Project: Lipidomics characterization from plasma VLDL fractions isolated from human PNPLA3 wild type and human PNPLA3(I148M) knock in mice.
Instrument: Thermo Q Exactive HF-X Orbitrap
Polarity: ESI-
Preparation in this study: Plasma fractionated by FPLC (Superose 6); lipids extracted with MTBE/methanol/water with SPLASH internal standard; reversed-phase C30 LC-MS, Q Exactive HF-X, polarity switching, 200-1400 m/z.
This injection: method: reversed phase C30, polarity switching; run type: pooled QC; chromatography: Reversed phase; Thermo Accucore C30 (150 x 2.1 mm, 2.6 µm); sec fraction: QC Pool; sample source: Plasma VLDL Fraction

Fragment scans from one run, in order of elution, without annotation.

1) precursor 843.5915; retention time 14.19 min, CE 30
100.9324 [5292] / 115.9196 [6415] / 158.9747 [5654] / 191.8734 [802]
210.9725 [1498] / 210.9822 [9999] / 213.0268 [823] / 294.7762 [948]
314.3192 [853] / 371.1809 [843] / 402.9385 [856] / 450.4188 [876]
586.9963 [853] / 791.7398 [912]

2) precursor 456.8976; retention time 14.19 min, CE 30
53.9237 [6526] / 93.0166 [9999] / 113.1078 [7444] / 173.1154 [6773]
210.9691 [6622] / 381.6800 [6919] / 384.8085 [6498]

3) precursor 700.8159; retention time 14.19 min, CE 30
53.9259 [3303] / 100.9327 [9999] / 115.9197 [7221] / 121.1634 [4191]
158.9746 [8227] / 160.1392 [3747] / 169.8345 [4189] / 224.7714 [3930]
283.9347 [3816] / 385.1052 [4055]

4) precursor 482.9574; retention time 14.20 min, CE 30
59.0128 [3755] / 91.0210 [1661] / 158.0644 [1230] / 212.1306 [2717]
212.1436 [9999] / 260.0882 [1258] / 415.8808 [1164] / 471.8816 [1435]

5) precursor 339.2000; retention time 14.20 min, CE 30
77.0399 [238] / 92.8926 [236] / 103.8789 [212] / 317.7213 [299]
339.1999 [9999]

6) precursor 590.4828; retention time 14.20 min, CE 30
114.9963 [9999] / 163.9815 [8310] / 344.8163 [8207] / 356.3547 [7040]
405.2401 [6996] / 469.1140 [7802]

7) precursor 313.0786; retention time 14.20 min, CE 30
65.0184 [312] / 74.9896 [470] / 91.0210 [9999] / 92.9999 [440]
146.8288 [415] / 210.2363 [873] / 210.2468 [6474] / 248.0861 [341]
297.0473 [406]

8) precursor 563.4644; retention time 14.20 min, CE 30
54.9682 [9066] / 160.9517 [8227] / 262.9282 [8354] / 411.7907 [9853]
520.5309 [9999]

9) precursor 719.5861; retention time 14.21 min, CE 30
61.9873 [1063] / 68.0770 [799] / 210.9556 [9999] / 306.0730 [834]
355.1762 [816] / 380.4436 [899] / 448.0777 [1047] / 485.2799 [914]
485.4886 [812]

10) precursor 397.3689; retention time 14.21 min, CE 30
52.9562 [1052] / 55.9172 [1088] / 59.0127 [9994] / 72.9886 [997]
73.0500 [1113] / 75.0691 [1068] / 140.8569 [1155] / 149.1608 [1180]
167.1578 [1238] / 207.1381 [1189] / 218.8351 [1216] / 223.0770 [1210]
262.2267 [1311] / 285.9351 [1229] / 292.9543 [1238] / 328.1460 [1260]
351.3635 [1543] / 397.3687 [9999]

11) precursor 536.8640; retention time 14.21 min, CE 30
57.0566 [559] / 59.0127 [1432] / 78.8916 [526] / 84.1041 [648]
119.0953 [581] / 124.9696 [661] / 153.1580 [760] / 166.1875 [527]
176.8418 [595] / 210.2529 [9999] / 240.8606 [635]

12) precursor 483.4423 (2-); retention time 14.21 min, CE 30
72.6969 [420] / 75.0076 [489] / 91.0208 [652] / 95.3176 [438]
100.3176 [465] / 101.4540 [435] / 134.2609 [439] / 148.6091 [411]
201.5639 [390] / 233.0346 [472] / 245.3281 [417] / 250.2881 [407]
302.5905 [1109] / 302.6103 [618] / 314.4949 [437] / 321.3793 [448]
362.3919 [438] / 467.3929 [962] / 483.4410 [9999] / 501.7458 [468]
579.8516 [456] / 579.9095 [464]

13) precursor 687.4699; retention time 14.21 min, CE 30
100.9325 [9906] / 112.9156 [7060] / 115.9199 [9101] / 130.9406 [8202]
158.9748 [9999] / 160.0262 [8734] / 277.2245 [8857] / 415.3504 [7699]
596.4714 [9042]

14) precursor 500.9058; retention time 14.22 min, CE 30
109.1465 [8162] / 129.8979 [9999] / 208.0569 [8618] / 483.3862 [8849]

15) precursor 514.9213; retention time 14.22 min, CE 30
64.0296 [8837] / 64.9807 [9213] / 74.0890 [9999] / 81.0775 [9438]

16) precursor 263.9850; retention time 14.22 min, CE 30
99.8953 [589] / 128.0092 [9999] / 136.1053 [574] / 242.9559 [701]
254.8656 [577]

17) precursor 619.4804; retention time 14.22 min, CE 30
57.9394 [8090] / 63.0496 [7358] / 80.0692 [7446] / 80.9539 [7865]
89.9286 [7070] / 165.9510 [6791] / 179.9668 [7543] / 254.7556 [8315]
302.9711 [9999] / 501.7390 [7758] / 512.1379 [7236] / 597.9149 [7836]

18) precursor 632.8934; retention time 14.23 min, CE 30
93.8633 [756] / 115.9195 [1234] / 150.1943 [716] / 210.2219 [9999]
283.6864 [680] / 424.0072 [593] / 478.2200 [659]

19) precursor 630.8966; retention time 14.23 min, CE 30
86.9067 [903] / 100.9326 [1606] / 101.9954 [1132] / 104.9534 [896]
115.9197 [2381] / 142.9486 [958] / 158.9742 [1062] / 206.2469 [985]
210.8141 [957] / 211.2497 [9999] / 287.2513 [1023] / 616.1804 [1119]

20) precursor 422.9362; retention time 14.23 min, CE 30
59.0291 [9029] / 61.9909 [9999] / 137.1811 [9849]

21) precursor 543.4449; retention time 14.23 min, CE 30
62.9979 [9198] / 65.9941 [9726] / 67.0529 [9994] / 112.0236 [8485]
176.9979 [9999] / 376.4495 [9257]

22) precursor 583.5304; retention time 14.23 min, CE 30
58.9904 [1517] / 93.0166 [4533] / 360.9080 [1601] / 382.0558 [1606]
496.4426 [1816] / 583.5289 [9999]

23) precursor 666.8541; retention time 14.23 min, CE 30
56.0637 [1693] / 62.0024 [1736] / 100.9325 [6493] / 115.9196 [9999]
129.0082 [1795] / 135.9782 [2082] / 158.9746 [5844] / 241.2168 [2140]
280.1938 [2016] / 331.3704 [2060]

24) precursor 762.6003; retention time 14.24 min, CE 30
61.9872 [9999] / 92.0275 [438] / 94.8608 [431] / 116.0517 [397]
247.7359 [415] / 335.0497 [418] / 441.0606 [558] / 488.1644 [436]

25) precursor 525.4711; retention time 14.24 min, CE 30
91.0209 [7885] / 93.0003 [2915] / 243.2694 [1899] / 301.9874 [2163]
327.0414 [1876] / 333.3447 [1754] / 381.1876 [1994] / 509.4395 [9999]
525.4739 [6132]

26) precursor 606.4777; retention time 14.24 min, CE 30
55.9171 [7704] / 61.9873 [9999] / 127.9034 [8310] / 278.3332 [8158]
325.0780 [8964] / 571.3816 [9818]

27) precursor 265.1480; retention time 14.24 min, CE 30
66.9538 [325] / 68.9081 [320] / 96.9590 [1498] / 126.9079 [398]
188.0355 [324] / 265.1479 [9999]

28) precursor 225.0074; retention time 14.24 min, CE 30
66.0630 [368] / 73.0117 [327] / 101.0949 [349] / 208.9757 [1756]
225.0074 [9999]

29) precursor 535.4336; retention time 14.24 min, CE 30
61.9872 [1673] / 114.0661 [1173] / 133.8275 [1038] / 150.8523 [1034]
210.7722 [1582] / 210.7792 [3503] / 210.7918 [9999] / 284.1822 [1103]
298.1335 [1158] / 366.4357 [1102] / 438.9865 [1394] / 464.9836 [1103]
533.1030 [1204]

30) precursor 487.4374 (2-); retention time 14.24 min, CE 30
124.9632 [1008] / 130.0911 [967] / 181.1531 [1022] / 190.0993 [1121]
198.9504 [1034] / 210.4041 [9999] / 210.4169 [5961] / 241.8296 [1160]
256.2883 [1266] / 302.5878 [2430] / 302.6074 [2298] / 339.8884 [1001]
346.7522 [1243] / 509.2727 [1085] / 551.0566 [1014] / 736.4864 [1186]

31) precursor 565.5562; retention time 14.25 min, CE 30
59.0127 [9999] / 75.0445 [3332] / 83.0610 [3296] / 91.0209 [4184]
91.9078 [3493] / 104.0001 [3510] / 150.9210 [3296] / 158.0442 [3081]
256.8729 [3816] / 271.2014 [3938] / 315.7692 [3610] / 331.1598 [3364]
331.3723 [3491] / 390.6786 [3586] / 535.5461 [5859] / 565.5583 [5917]

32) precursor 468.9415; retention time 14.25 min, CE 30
59.0127 [4768] / 120.0312 [1001] / 125.1237 [1315] / 130.1243 [1122]
134.0023 [1078] / 210.8670 [3820] / 210.8797 [9999] / 275.3145 [1002]
302.7467 [1293] / 358.8588 [1085] / 413.7999 [995] / 424.4244 [1515]

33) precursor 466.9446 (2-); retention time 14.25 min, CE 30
73.5573 [666] / 75.9886 [765] / 87.0441 [1783] / 91.0151 [740]
94.3432 [695] / 97.7035 [717] / 101.5351 [676] / 131.0435 [681]
139.0781 [706] / 167.6434 [750] / 197.2962 [677] / 210.3148 [2240]
210.3270 [9999] / 237.8173 [722] / 262.9264 [870] / 285.1223 [814]
302.6087 [2004] / 369.4441 [763] / 388.6491 [785] / 399.9597 [888]
423.4211 [9929] / 437.4352 [6613]

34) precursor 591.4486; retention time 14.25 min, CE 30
54.0587 [8075] / 64.0924 [8974] / 73.0148 [9999] / 166.8332 [9433]
510.7210 [8954]

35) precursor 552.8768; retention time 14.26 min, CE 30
59.0127 [9264] / 66.9523 [4325] / 91.0210 [9999] / 113.1034 [5490]
196.1808 [4665] / 537.4706 [9520]

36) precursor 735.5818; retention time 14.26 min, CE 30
72.0069 [9428] / 105.0740 [9999] / 137.8408 [8295] / 151.1412 [8852]
180.8228 [9506] / 397.1520 [9804] / 448.2154 [9613] / 555.7532 [9945]
599.2761 [9071]

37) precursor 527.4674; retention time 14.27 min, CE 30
78.9661 [401] / 93.0167 [4768] / 166.0633 [414] / 180.0852 [442]
213.0952 [3178] / 213.8253 [382] / 238.2526 [402] / 259.7215 [538]
465.9555 [484] / 507.4602 [1064] / 527.4667 [9999]

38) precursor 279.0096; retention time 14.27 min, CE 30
92.9565 [351] / 118.9232 [398] / 128.0092 [9999] / 148.9900 [402]
232.9249 [788] / 255.1533 [366]

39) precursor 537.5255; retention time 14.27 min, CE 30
59.0127 [9999] / 78.0277 [1437] / 91.0212 [1769] / 117.9134 [1467]
129.1603 [1163] / 162.9018 [1294] / 169.0890 [1335] / 177.9770 [1280]
212.9208 [5444] / 212.9333 [2817] / 285.3220 [1391] / 507.5149 [2386]
530.1342 [1795] / 537.5246 [8656]

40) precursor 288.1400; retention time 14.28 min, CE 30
99.9250 [1761] / 115.9196 [1587] / 120.0933 [1065] / 160.8401 [992]
174.9557 [1072] / 180.0941 [1020] / 202.0294 [1843] / 209.0464 [1125]
210.7576 [9999] / 245.0850 [8988]

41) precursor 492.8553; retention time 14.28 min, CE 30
55.9023 [8578] / 56.0791 [7885] / 132.9145 [7631] / 193.8721 [7865]
195.2477 [8114] / 371.4095 [9999] / 398.1873 [8427] / 422.7646 [9389]

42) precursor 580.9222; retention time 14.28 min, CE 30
60.9235 [7114] / 70.8826 [7944] / 115.9198 [9999] / 248.1048 [8227]
300.2022 [8344] / 416.2645 [8105] / 526.6151 [9745] / 539.4578 [7895]

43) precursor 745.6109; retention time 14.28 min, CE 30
61.9786 [8197] / 65.0597 [8573] / 115.9197 [9408] / 468.7185 [9999]
569.9809 [9667]

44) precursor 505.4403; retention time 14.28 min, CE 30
130.0436 [1117] / 210.8684 [9999] / 210.8812 [5327] / 272.7329 [1190]
312.6588 [1198] / 312.6804 [1181] / 431.3616 [1236] / 470.8633 [1191]
486.2177 [1141]

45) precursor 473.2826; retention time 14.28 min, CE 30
77.0597 [404] / 96.9110 [424] / 99.9120 [411] / 195.2399 [460]
280.0059 [424] / 463.1204 [502] / 473.2820 [9999]

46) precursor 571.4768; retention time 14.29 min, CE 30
61.9980 [9115] / 88.9529 [9999] / 189.8311 [6816] / 214.2353 [9940]
247.9390 [8134] / 346.4264 [7089] / 381.0397 [8466]

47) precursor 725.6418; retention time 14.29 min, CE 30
63.9377 [7870] / 73.9047 [8007] / 75.9627 [8959] / 101.8564 [8671]
205.0702 [9999] / 248.9687 [7660] / 442.8514 [9696] / 461.4242 [8681]

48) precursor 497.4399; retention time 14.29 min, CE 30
91.0209 [3386] / 133.1435 [1176] / 137.1676 [1165] / 148.8229 [1241]
229.2046 [1185] / 481.4079 [9999] / 493.5623 [1254]

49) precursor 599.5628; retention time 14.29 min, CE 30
70.0379 [9193] / 91.0210 [8598] / 104.1230 [7519] / 446.9951 [7934]
529.9763 [9999]

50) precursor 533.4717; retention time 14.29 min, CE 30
61.9873 [1516] / 67.9946 [1138] / 210.7595 [4868] / 210.7721 [9999]
219.0975 [1050] / 293.8477 [1243] / 375.9010 [1161] / 531.5629 [1290]

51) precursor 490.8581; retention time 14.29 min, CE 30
69.9124 [8505] / 72.1021 [7851] / 239.2817 [8734] / 285.3245 [7406]
292.7276 [7685] / 385.8647 [9999] / 488.7372 [7475]

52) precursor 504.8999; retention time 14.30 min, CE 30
61.0565 [7626] / 67.9681 [7529] / 75.0374 [9999] / 92.0756 [8647]
98.1107 [8173] / 127.0264 [8110] / 133.0520 [8105] / 170.1049 [8764]
208.8937 [8686] / 316.1933 [8871] / 472.2894 [9623]

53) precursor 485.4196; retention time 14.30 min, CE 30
61.9874 [2104] / 93.0166 [7060] / 105.8889 [1966] / 106.9904 [2035]
275.0217 [2245] / 485.4191 [9999]

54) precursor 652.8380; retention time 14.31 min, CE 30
100.9327 [4895] / 115.9195 [9999] / 121.0712 [2228] / 158.9750 [5292]
205.8059 [3073] / 306.9550 [2472] / 396.4064 [2345] / 579.2533 [2395]
603.5267 [3039]

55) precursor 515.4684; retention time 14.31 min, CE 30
58.9973 [1427] / 117.8343 [1387] / 121.9210 [1456] / 184.2352 [1271]
212.8278 [2110] / 212.8381 [9999] / 310.3045 [1295] / 390.4509 [1526]

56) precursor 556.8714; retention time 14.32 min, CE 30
226.8737 [9999] / 287.1512 [8900] / 368.3622 [9060]

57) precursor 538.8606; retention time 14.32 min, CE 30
59.0128 [9999] / 94.0614 [4211] / 172.9276 [4397] / 175.9925 [4672]
197.8297 [4694] / 201.1611 [5278] / 371.0780 [4626]

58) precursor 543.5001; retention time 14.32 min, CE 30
57.8982 [749] / 210.9856 [2120] / 210.9960 [9999] / 241.1010 [823]
261.7229 [818] / 309.6938 [975]

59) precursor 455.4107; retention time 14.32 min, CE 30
59.0127 [971] / 63.9263 [740] / 85.0286 [909] / 85.9451 [791]
89.0076 [679] / 141.8211 [732] / 278.0661 [707] / 308.3536 [749]
313.8628 [823] / 355.2267 [777] / 455.4101 [9999]

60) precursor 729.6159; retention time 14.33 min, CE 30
119.9239 [9433] / 148.9109 [9999] / 161.1667 [8070] / 212.9290 [9472]
223.0822 [7846] / 236.9275 [7831] / 306.0873 [8378] / 342.3604 [8095]
691.5828 [9618]
